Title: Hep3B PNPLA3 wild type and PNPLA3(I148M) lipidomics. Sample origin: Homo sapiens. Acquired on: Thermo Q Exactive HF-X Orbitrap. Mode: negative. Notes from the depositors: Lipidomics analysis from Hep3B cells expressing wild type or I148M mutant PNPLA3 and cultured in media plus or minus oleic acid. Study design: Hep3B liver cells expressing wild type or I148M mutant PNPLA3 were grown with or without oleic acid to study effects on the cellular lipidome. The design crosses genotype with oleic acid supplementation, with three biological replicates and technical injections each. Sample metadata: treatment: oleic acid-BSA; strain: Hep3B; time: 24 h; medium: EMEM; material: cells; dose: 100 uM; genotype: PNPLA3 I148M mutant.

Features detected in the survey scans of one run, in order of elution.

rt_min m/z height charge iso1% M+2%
2.71 344.9790 4.1e4 - - -
2.73 491.2625 1.7e5 - - -
2.73 275.0763 7.8e4 - - -
2.73 423.2752 6.8e4 - - -
2.73 1101.7806 5.2e4 - - -
2.73 573.1405 5.0e4 2 87 -
2.73 264.9343 3.9e4 - - -
2.73 571.3776 3.9e4 - - -
2.74 506.3250 3.4e5 1 34 -
2.74 641.3777 2.5e5 - - -
2.74 214.3987 1.1e5 - - -
2.74 512.3627 7.2e4 - - -
2.74 288.2928 6.1e4 - - -
2.74 348.9540 5.1e4 - - -
2.74 703.3491 5.0e4 - - -
2.74 280.9829 4.4e4 - - -
2.76 271.0159 1.6e5 - - -
2.76 441.2469 7.6e4 - - -
2.76 634.3336 7.3e4 - - -
2.78 553.3250 1.3e5 - - -
2.78 384.9352 8.9e4 - - -
2.78 302.8283 4.0e4 - - -
2.79 212.9645 4.2e4 - - -
2.79 212.8814 3.7e4 - - -
2.81 546.2814 5.9e4 - - -
2.81 281.2487 4.8e4 - - -
2.85 492.2662 5.0e4 - - -
2.85 413.2463 4.9e4 - - -
2.95 301.2173 6.6e4 - - -
3.03 524.3358 1.4e5 1 26 -
3.11 599.3205 3.5e5 1 31 6
3.11 436.2833 1.2e5 1 33 -
3.13 526.3517 9.2e4 - - -
3.19 438.2992 4.4e4 1 26 -
3.21 554.3464 3.3e5 1 29 5
3.22 271.2280 1.1e5 1 19 -
3.27 466.2939 8.7e4 1 26 -
3.27 462.2992 4.3e4 1 24 -
3.30 552.3674 3.9e4 1 32 -
3.48 297.2435 5.4e4 1 23 -
